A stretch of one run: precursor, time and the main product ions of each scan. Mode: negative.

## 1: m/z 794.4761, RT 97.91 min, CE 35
# Product m/z	Rel. Int.
731.147	28
748.874	13
749.656	100
777.095	4

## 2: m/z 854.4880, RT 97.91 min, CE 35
# Product m/z	Rel. Int.
478.411	8
524.189	14
525.250	13
555.980	4
605.043	3
683.637	2
750.779	5
758.276	3
759.356	3
794.459	3
808.477	42
809.499	100
818.894	2
819.703	4
836.647	4
837.485	5
839.731	7

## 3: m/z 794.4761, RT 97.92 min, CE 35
# Product m/z	Rel. Int.
466.150	5
497.551	3
679.814	2
732.126	5
748.602	3
749.865	28
750.609	100
778.278	4

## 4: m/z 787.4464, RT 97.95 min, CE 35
# Product m/z	Rel. Int.
454.397	7
455.190	12
456.247	100
457.353	32
605.078	3
659.498	3
743.477	3
748.778	2
749.901	9
750.940	5
751.692	9
769.305	8
770.365	2
771.632	4

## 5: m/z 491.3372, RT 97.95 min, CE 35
# Product m/z	Rel. Int.
313.302	36
445.327	3
446.504	3
454.427	6
455.437	12
456.337	16
473.480	100
475.390	2

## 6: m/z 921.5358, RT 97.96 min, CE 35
# Product m/z	Rel. Int.
413.374	8
431.470	3
433.123	14
434.730	6
469.375	4
487.433	7
489.843	9
490.459	3
505.505	12
506.470	9
507.695	9
605.273	5
651.544	3
693.698	5
757.200	5
775.609	76
776.602	100
805.299	3
847.595	3
854.429	4
872.142	5
904.569	10

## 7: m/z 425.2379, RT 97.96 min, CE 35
# Product m/z	Rel. Int.
149.098	8
272.737	5
295.178	5
301.329	5
319.058	6
321.198	12
336.896	5
340.924	30
351.305	3
353.381	17
354.945	3
363.813	19
365.015	10
369.309	9
379.420	36
380.790	25
381.443	16
382.350	2
383.141	38
407.445	100
408.226	2
416.497	7

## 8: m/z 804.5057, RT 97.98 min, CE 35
# Product m/z	Rel. Int.
670.735	2
742.448	3
759.677	37
760.489	100
778.300	7
787.944	10
788.727	8

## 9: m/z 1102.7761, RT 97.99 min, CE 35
# Product m/z	Rel. Int.
411.250	18
434.113	16
439.014	17
487.260	19
582.367	39
688.262	17
712.362	27
754.523	17
773.609	36
829.860	28
862.079	16
873.583	91
889.068	38
902.644	27
916.626	19
994.219	26
997.954	32
999.861	30
1014.720	23
1055.758	16
1058.122	22
1085.120	100

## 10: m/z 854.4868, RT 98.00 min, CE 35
# Product m/z	Rel. Int.
464.507	4
478.251	5
479.653	7
482.216	2
512.049	3
522.497	2
524.514	10
525.395	7
526.209	13
530.924	2
537.453	3
721.841	5
749.420	2
759.485	7
760.505	5
806.442	5
807.943	2
809.403	92
810.508	100
820.100	5

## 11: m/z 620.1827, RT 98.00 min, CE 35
# Product m/z	Rel. Int.
245.926	5
289.980	8
369.166	3
421.826	7
430.210	3
447.439	2
457.956	3
521.159	3
523.157	6
524.144	9
533.471	3
536.860	3
559.696	3
574.201	100
576.205	4
577.680	6
581.349	3
583.484	7
584.700	3
601.371	12
602.270	10
602.873	6

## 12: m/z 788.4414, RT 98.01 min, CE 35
# Product m/z	Rel. Int.
359.333	5
455.336	20
456.328	94
457.167	100
458.256	69
487.404	9
518.072	4
535.480	8
553.146	8
593.841	4
604.923	6
681.148	9
741.654	28
742.566	64
743.237	6
749.483	8
750.567	28
751.618	14
752.447	6
768.651	10
770.179	11
773.638	9

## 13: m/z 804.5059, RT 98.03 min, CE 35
# Product m/z	Rel. Int.
476.128	3
489.038	3
744.462	3
758.804	7
759.624	29
760.469	100
761.358	2
777.990	2
788.173	14
789.426	5

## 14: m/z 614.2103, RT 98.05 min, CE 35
# Product m/z	Rel. Int.
199.033	32
273.288	54
315.184	19
317.176	26
355.860	15
377.222	24
388.186	28
390.191	20
459.244	20
473.356	31
504.229	23
521.628	24
531.299	30
538.648	48
563.644	29
567.299	39
568.027	28
569.817	100
570.476	41
577.720	40
581.422	22
596.653	99

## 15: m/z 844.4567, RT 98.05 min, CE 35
# Product m/z	Rel. Int.
297.762	8
496.330	13
511.166	8
512.303	14
514.262	100
588.246	8
651.300	9
667.535	10
681.446	10
710.257	7
740.603	9
747.488	11
748.719	33
755.333	12
781.481	15
798.462	21
800.416	13
815.650	8
825.755	22
826.899	15
828.226	24
829.612	33

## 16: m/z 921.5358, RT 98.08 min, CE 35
# Product m/z	Rel. Int.
415.485	15
431.671	6
434.310	8
481.314	6
487.406	5
489.516	11
490.287	5
505.238	7
506.407	7
507.435	27
508.234	14
592.372	6
644.350	5
646.800	6
757.981	5
758.668	14
775.700	63
776.675	100
790.834	5
833.588	5
876.462	7
903.888	13

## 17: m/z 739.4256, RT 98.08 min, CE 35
# Product m/z	Rel. Int.
279.338	6
387.658	3
407.221	3
415.429	4
433.175	3
463.047	3
592.484	4
593.198	3
665.419	7
667.385	3
675.194	5
682.439	4
693.327	100
694.894	9
696.611	7
703.242	12
704.278	5
719.056	4
720.714	3
721.503	10
729.744	15
730.484	3

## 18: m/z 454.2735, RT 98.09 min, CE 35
# Product m/z	Rel. Int.
200.931	5
408.261	100
436.172	6

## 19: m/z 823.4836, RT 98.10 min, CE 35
# Product m/z	Rel. Int.
461.392	4
488.550	3
493.222	10
494.352	25
531.395	4
572.468	4
583.484	3
668.218	4
728.144	9
728.861	6
765.862	4
777.469	17
778.470	18
780.394	3
786.499	37
787.673	86
788.587	100
789.358	7
794.345	4
805.949	13
806.804	21
807.680	4

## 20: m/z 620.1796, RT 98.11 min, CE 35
# Product m/z	Rel. Int.
314.224	4
419.905	4
476.074	5
477.904	6
489.455	7
514.212	8
524.233	30
537.359	4
550.470	7
556.333	5
558.292	12
571.847	4
573.510	19
574.232	100
575.048	5
575.684	4
576.495	13
583.230	13
591.503	5
601.252	5
602.254	18
602.987	13

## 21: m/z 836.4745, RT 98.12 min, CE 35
# Product m/z	Rel. Int.
789.802	17
790.572	100
800.619	5
818.305	3

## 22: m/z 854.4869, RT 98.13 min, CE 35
# Product m/z	Rel. Int.
478.449	5
479.385	3
524.141	10
525.358	8
526.303	10
556.165	3
562.594	3
683.728	3
721.940	3
729.771	2
760.495	20
766.746	5
792.898	4
809.460	54
810.432	100
811.116	3
812.007	5
819.836	4
820.771	10
827.005	6
833.502	5
837.665	9

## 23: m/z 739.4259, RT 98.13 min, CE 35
# Product m/z	Rel. Int.
379.998	6
415.262	22
433.455	6
511.309	10
574.205	5
581.312	4
592.439	9
593.336	12
594.103	8
631.331	11
649.276	14
652.799	10
664.599	6
678.258	5
692.751	12
693.352	100
694.523	6
695.240	9
697.645	9
703.392	11
721.623	12
731.072	20

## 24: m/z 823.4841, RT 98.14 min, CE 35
# Product m/z	Rel. Int.
253.295	3
398.193	3
438.223	3
440.160	2
465.202	3
479.452	3
494.244	23
495.228	3
501.558	4
650.715	4
727.362	3
728.702	5
741.396	3
777.569	5
778.454	37
786.830	23
787.674	63
788.656	100
789.609	5
798.573	2
805.112	2
806.557	12

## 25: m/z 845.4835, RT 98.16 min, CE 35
# Product m/z	Rel. Int.
514.282	6
515.273	6
535.408	4
553.607	15
681.493	9
699.529	100
781.062	35
829.525	2

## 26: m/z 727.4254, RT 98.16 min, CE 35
# Product m/z	Rel. Int.
277.246	38
381.379	20
385.258	18
397.874	19
401.276	17
501.535	30
580.552	35
583.213	26
599.562	26
626.677	16
643.310	100
654.476	48
663.088	23
667.294	21
673.398	16
681.110	49
689.008	20
690.804	34
695.553	17
704.922	33
709.353	56
710.403	34

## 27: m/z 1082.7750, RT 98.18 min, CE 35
# Product m/z	Rel. Int.
749.225	16
750.626	100
751.549	65
752.455	39
753.107	13
763.972	6
830.585	18
854.601	7
855.629	8
934.886	9
935.521	16
936.282	5
1012.074	9
1028.138	7
1063.150	44
1065.063	10

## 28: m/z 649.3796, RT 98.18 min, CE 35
# Product m/z	Rel. Int.
279.257	11
349.293	5
353.425	2
387.303	3
423.332	3
437.419	3
563.198	3
573.519	2
577.444	4
590.339	4
595.364	8
603.137	6
605.240	100
613.755	6
631.086	5
633.139	2

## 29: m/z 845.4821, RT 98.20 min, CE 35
# Product m/z	Rel. Int.
535.524	6
553.572	20
681.422	5
699.480	100
781.057	27

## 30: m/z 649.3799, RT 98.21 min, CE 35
# Product m/z	Rel. Int.
235.083	3
255.320	20
279.237	6
349.173	5
367.309	4
387.112	8
393.311	3
503.390	3
531.645	3
535.352	2
587.541	3
589.414	7
595.556	12
603.335	2
605.270	100
630.668	2
631.536	11
632.437	3

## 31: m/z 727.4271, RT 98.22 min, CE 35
# Product m/z	Rel. Int.
271.205	26
277.262	100
312.015	24
405.460	30
415.265	49
427.167	12
495.080	34
501.734	20
518.633	17
580.629	35
599.294	13
603.164	14
609.545	21
634.536	22
643.116	35
662.934	19
667.582	24
681.255	12
683.477	32
690.899	14
709.350	62
712.395	16

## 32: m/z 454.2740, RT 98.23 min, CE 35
# Product m/z	Rel. Int.
408.369	100
436.322	6

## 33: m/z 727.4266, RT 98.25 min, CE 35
# Product m/z	Rel. Int.
278.246	36
291.263	22
341.212	12
399.986	17
405.432	31
431.442	10
447.356	20
448.287	15
581.668	100
611.727	14
640.467	15
682.396	46
684.516	35
691.296	41
692.770	11
698.427	11
700.894	22
707.527	31
709.584	38
710.309	30
711.905	42
712.680	15

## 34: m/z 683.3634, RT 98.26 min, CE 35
# Product m/z	Rel. Int.
225.070	6
255.259	100
268.941	8
383.034	13
402.138	4
430.213	7
431.360	8
443.408	4
445.373	5
448.667	5
489.401	6
492.156	6
497.809	5
547.637	5
599.627	4
609.267	7
620.762	10
639.406	10
647.406	6
651.375	5
664.959	13
667.630	6

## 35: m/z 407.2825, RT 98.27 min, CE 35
# Product m/z	Rel. Int.
343.426	2
389.390	100

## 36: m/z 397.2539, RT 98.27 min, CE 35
# Product m/z	Rel. Int.
119.041	7
188.993	6
194.964	8
201.173	10
228.909	13
251.262	5
264.988	20
279.347	48
310.324	6
325.264	74
333.346	12
335.310	14
337.126	6
343.322	100
351.349	31
353.304	56
360.708	17
367.157	19
376.840	23
378.836	50
379.726	53
381.225	15

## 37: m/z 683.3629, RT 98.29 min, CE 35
# Product m/z	Rel. Int.
211.237	5
251.167	14
255.286	100
277.287	65
383.256	20
401.280	4
423.436	9
430.368	6
445.254	8
453.994	4
508.621	5
527.301	7
609.445	11
620.403	4
621.504	4
623.512	8
637.159	6
639.562	8
647.255	8
656.479	5
664.643	12
665.455	26

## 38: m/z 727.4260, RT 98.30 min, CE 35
# Product m/z	Rel. Int.
273.110	13
278.285	31
361.161	13
396.411	19
405.378	41
467.381	16
475.329	36
476.555	39
500.612	17
539.677	14
581.681	14
592.610	31
638.863	14
653.162	17
666.464	16
667.571	42
668.354	17
682.388	93
685.638	49
691.589	26
709.486	100
710.396	66

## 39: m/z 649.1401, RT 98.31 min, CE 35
# Product m/z	Rel. Int.
230.128	5
279.295	31
293.360	4
331.217	5
349.171	46
363.295	6
379.202	4
387.187	26
412.996	8
495.434	7
502.206	34
581.400	6
585.665	11
589.297	4
590.828	7
594.513	44
602.393	41
603.437	5
605.257	100
610.582	7
620.249	9
631.322	40

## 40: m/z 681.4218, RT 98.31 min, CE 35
# Product m/z	Rel. Int.
211.198	100
251.263	87
253.054	15
318.986	6
341.176	9
417.715	20
429.310	54
447.127	19
481.266	6
553.791	5
556.434	5
562.975	8
568.057	13
607.652	18
620.959	5
627.699	5
637.482	8
645.528	17
653.816	13
658.168	8
663.192	20
672.626	25

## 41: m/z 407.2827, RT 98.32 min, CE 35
# Product m/z	Rel. Int.
343.356	2
389.332	100

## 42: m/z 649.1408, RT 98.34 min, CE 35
# Product m/z	Rel. Int.
233.136	6
243.142	5
255.196	81
279.341	5
349.205	19
371.311	5
387.291	5
502.804	6
531.613	10
563.267	20
589.427	13
593.645	9
594.668	11
602.744	12
603.974	6
604.779	26
605.424	100
616.680	9
617.583	14
621.407	15
629.768	7
631.408	52

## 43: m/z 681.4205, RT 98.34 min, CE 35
# Product m/z	Rel. Int.
233.266	6
251.262	100
253.169	7
325.264	13
381.260	6
429.314	74
447.116	58
453.500	26
487.206	7
607.443	20
617.763	8
628.072	5
635.296	16
636.924	16
637.550	12
639.636	11
645.501	7
653.280	6
661.041	15
662.502	7
663.108	32
663.777	8

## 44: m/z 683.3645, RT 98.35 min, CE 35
# Product m/z	Rel. Int.
255.280	100
256.270	25
277.279	74
278.169	19
383.045	26
384.315	4
389.276	4
423.236	15
424.425	9
430.397	5
445.382	4
456.482	4
548.193	6
566.428	7
569.205	4
579.684	7
598.275	6
638.122	11
640.330	7
664.093	4
665.492	6
666.475	16

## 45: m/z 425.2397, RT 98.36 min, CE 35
# Product m/z	Rel. Int.
157.034	17
179.174	2
287.105	12
297.304	4
311.688	6
335.820	3
341.043	10
353.215	9
363.393	22
364.802	6
371.196	25
379.274	29
381.118	26
381.799	5
383.367	5
405.256	6
407.360	100
409.357	8

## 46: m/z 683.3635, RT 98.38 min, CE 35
# Product m/z	Rel. Int.
213.164	8
256.292	41
269.083	8
270.156	7
277.228	100
278.298	24
383.186	32
384.263	5
396.367	6
397.179	6
401.343	6
423.425	28
431.468	10
450.020	5
555.514	5
599.899	13
623.662	14
624.533	15
638.001	13
665.671	13
666.435	18
669.901	8

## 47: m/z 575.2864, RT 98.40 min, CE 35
# Product m/z	Rel. Int.
237.952	10
244.944	7
253.172	10
293.163	8
299.241	5
387.448	4
469.240	5
479.471	4
481.656	6
514.303	11
519.448	100
520.532	20
521.532	76
523.102	5
529.338	10
531.078	31
539.417	7
541.423	10
547.067	4
556.944	25
557.628	28
559.135	5

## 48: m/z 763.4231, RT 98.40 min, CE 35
# Product m/z	Rel. Int.
277.953	3
372.091	4
417.729	7
485.362	3
487.273	9
511.448	4
527.473	3
586.260	5
594.885	5
617.335	10
620.979	4
640.181	6
643.203	4
691.347	3
703.473	7
717.227	100
725.585	11
726.958	4
744.768	3
745.895	12
746.501	5
755.474	3

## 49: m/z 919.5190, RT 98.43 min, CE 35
# Product m/z	Rel. Int.
413.462	4
431.269	6
487.513	10
505.481	23
755.509	8
773.625	100

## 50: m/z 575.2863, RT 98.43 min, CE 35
# Product m/z	Rel. Int.
209.204	4
243.943	4
252.757	9
277.294	28
291.357	6
297.065	7
333.089	3
335.224	6
384.856	4
469.832	5
489.335	5
500.479	3
519.475	100
521.364	58
529.266	17
531.339	14
539.123	15
543.323	5
553.411	3
557.404	32
560.013	6
573.353	7

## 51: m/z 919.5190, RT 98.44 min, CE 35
# Product m/z	Rel. Int.
413.237	8
414.397	5
431.427	10
432.195	5
487.428	14
488.518	12
505.361	22
506.469	9
709.196	3
755.683	2
756.713	4
773.608	62
774.654	100
902.327	3

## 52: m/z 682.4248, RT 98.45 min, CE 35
# Product m/z	Rel. Int.
211.195	100
212.238	14
251.239	80
256.167	14
302.367	13
383.069	26
418.370	20
429.426	12
430.367	50
447.118	41
448.230	75
565.390	9
597.933	16
608.052	11
623.720	12
635.952	26
637.831	23
638.717	14
646.334	24
661.164	21
663.870	28
665.084	17

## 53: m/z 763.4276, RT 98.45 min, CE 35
# Product m/z	Rel. Int.
255.232	4
280.176	4
481.198	3
508.470	5
537.783	2
539.624	2
556.347	2
589.449	3
689.856	9
701.434	9
702.655	2
703.431	10
717.326	100
718.595	4
731.049	3
733.923	3
743.181	3
745.444	8
746.341	10
747.262	2

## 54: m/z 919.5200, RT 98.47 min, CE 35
# Product m/z	Rel. Int.
413.431	6
431.352	9
487.393	11
505.451	13
755.659	5
773.624	100
874.853	2

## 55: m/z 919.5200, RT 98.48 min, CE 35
# Product m/z	Rel. Int.
413.401	5
431.314	14
432.393	8
487.291	11
488.439	4
505.408	18
506.382	4
755.509	4
756.466	4
773.561	100
774.627	65

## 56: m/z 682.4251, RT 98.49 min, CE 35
# Product m/z	Rel. Int.
211.108	100
212.229	41
213.073	10
251.020	62
252.047	32
253.276	16
383.126	12
429.248	37
430.300	28
447.197	34
448.310	9
481.320	12
487.423	8
488.080	9
494.462	9
503.285	9
561.508	9
591.795	11
598.285	9
619.860	10
636.526	9
664.270	15

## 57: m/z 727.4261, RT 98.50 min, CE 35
# Product m/z	Rel. Int.
277.336	43
278.299	81
293.110	9
297.233	18
381.328	15
407.206	10
417.382	13
467.411	14
481.310	9
595.420	19
624.276	25
653.309	14
657.523	13
668.281	40
682.520	32
683.460	41
685.365	15
693.466	21
710.340	63
711.417	100
713.447	43
714.767	16

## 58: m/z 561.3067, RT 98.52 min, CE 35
# Product m/z	Rel. Int.
220.013	28
277.176	52
279.157	23
403.220	59
420.243	23
426.870	14
449.517	11
451.281	55
455.414	31
461.713	100
477.127	16
477.873	15
489.336	11
497.873	10
499.716	28
503.753	16
507.542	17
515.909	94
517.255	16
525.435	43
542.418	58
543.604	94

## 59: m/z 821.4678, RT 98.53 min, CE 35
# Product m/z	Rel. Int.
289.110	37
378.352	23
432.357	19
449.679	13
485.028	16
507.292	68
509.171	17
522.161	13
525.296	89
545.481	16
590.802	23
621.179	24
718.176	23
757.697	24
758.638	16
775.197	100
780.930	17
782.418	12
785.255	65
786.013	63
786.798	50
803.445	48

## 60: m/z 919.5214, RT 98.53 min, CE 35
# Product m/z	Rel. Int.
431.332	4
432.435	9
487.446	8
488.439	8
489.439	2
505.357	10
506.486	9
507.496	7
756.509	5
757.510	4
773.618	24
774.555	100
775.633	44

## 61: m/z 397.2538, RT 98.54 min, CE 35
# Product m/z	Rel. Int.
131.007	3
172.947	4
221.142	3
237.132	6
246.228	3
269.083	4
279.224	39
293.247	2
311.364	10
341.871	9
343.330	99
349.115	3
351.264	10
353.167	45
354.134	5
356.220	7
359.217	7
361.215	8
367.257	5
379.249	100
380.129	2

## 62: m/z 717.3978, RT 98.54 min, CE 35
# Product m/z	Rel. Int.
321.250	12
391.351	7
415.156	4
429.253	4
447.281	24
457.414	6
462.459	8
464.212	7
468.759	4
541.344	9
544.061	5
599.603	6
639.127	5
655.544	8
671.082	20
672.890	9
673.827	5
679.040	12
681.295	100
699.271	28
700.578	9
701.622	9

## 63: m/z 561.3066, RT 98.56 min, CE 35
# Product m/z	Rel. Int.
177.221	15
231.017	100
236.965	16
243.139	34
279.291	26
295.055	28
329.300	29
342.296	96
363.337	14
449.308	24
469.700	15
481.484	26
489.322	88
499.652	13
502.546	23
503.164	12
517.207	67
517.940	59
525.503	34
533.503	13
543.408	31
559.587	36

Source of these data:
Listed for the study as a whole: Petroselinum crispum, blank sample
Instrument: LTQ-FT (Thermo Fisher Scientific)
This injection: cultivar: Paramount; tissue: shoot; treatment: cultivation shelf grown
Data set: LC-MS analysis of parsley
